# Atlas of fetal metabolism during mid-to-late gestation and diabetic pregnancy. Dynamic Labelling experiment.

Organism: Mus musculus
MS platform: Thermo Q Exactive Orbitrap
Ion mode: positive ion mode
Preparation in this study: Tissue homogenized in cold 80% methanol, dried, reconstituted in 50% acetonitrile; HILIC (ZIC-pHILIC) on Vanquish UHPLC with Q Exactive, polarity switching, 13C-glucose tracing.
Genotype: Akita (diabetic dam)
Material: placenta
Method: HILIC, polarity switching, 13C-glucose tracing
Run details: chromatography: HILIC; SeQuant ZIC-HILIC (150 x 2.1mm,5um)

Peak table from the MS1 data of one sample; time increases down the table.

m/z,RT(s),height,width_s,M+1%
554.8126,1555,2.7e3,51,-
126.0550,1555,2.5e3,30,-
128.9493,1559,3.2e4,71,-
165.1017,1559,2.8e3,44,-
573.9490,1559,2.5e3,67,-
171.1013,1562,3.6e3,37,-
950.7355,1562,3.5e3,64,-
96.0447,1562,2.6e3,44,-
128.1431,1562,2.4e3,54,-
462.8184,1566,3.0e3,82,-
255.2309,1566,2.8e3,47,-
144.9817,1569,4.4e4,87,-
157.0853,1572,2.9e3,47,-
121.0646,1572,2.8e3,121,-
477.8446,1572,2.6e3,40,-
529.9226,1572,2.5e3,40,-
212.0838,1576,4.8e3,94,-
158.0959,1576,3.2e3,104,-
112.1081,1579,4.2e4,81,-
716.8261,1579,3.3e3,70,-
134.0709,1579,3.0e3,61,-
251.1996,1579,2.9e3,24,-
476.3048,1579,2.2e3,27,-
884.7912,1579,2.1e3,30,-
793.7633,1582,3.5e3,37,-
711.7528,1582,3.4e3,115,-
132.0650,1582,3.1e3,20,-
552.3881,1586,3.6e3,74,-
848.7168,1586,2.6e3,20,-
206.0662,1586,2.3e3,20,-
610.1817,1592,2.7e3,23,-
90.0916,1596,3.6e4,23,-
202.2158,1596,1.0e4,27,-
95.0859,1599,8.6e4,23,-
112.1290,1599,2.5e3,40,-
462.8181,1602,3.2e3,20,-
136.0866,1602,2.4e3,26,-
447.3454,1602,2.3e3,16,-
132.1015,1602,2.3e3,23,-
304.2988,1606,4.2e3,27,-
824.7631,1606,2.2e3,33,-
128.9695,1609,4.0e3,63,-
225.1842,1609,3.3e3,33,-
126.0660,1609,3.1e3,124,-
212.1638,1612,3.0e3,155,-
299.2569,1612,2.3e3,40,-
157.0853,1616,3.4e3,20,-
112.1084,1619,3.8e4,74,-
112.1087,1619,3.7e4,23,-
128.9491,1619,2.4e4,20,-
380.8983,1623,1.8e3,30,-
272.2574,1626,3.0e3,40,-
291.1691,1626,2.5e3,36,-
179.1061,1629,2.5e3,27,-
930.6559,1636,3.0e3,37,-
200.1638,1636,1.9e3,34,-
778.7304,1639,2.7e3,34,-
537.1634,1639,2.5e3,37,-
136.1047,1642,2.2e3,33,-
573.9492,1646,2.6e3,20,-
271.2257,1646,2.5e3,43,-
288.1431,1646,2.3e3,20,-
284.8621,1646,2.1e3,43,-
204.1225,1646,2.0e3,37,-
286.2730,1649,2.2e3,20,-
113.1196,1649,1.9e3,40,-
88.0774,1652,2.1e3,40,-
130.0495,1662,2.7e3,27,-
570.4553,1662,1.9e3,27,-
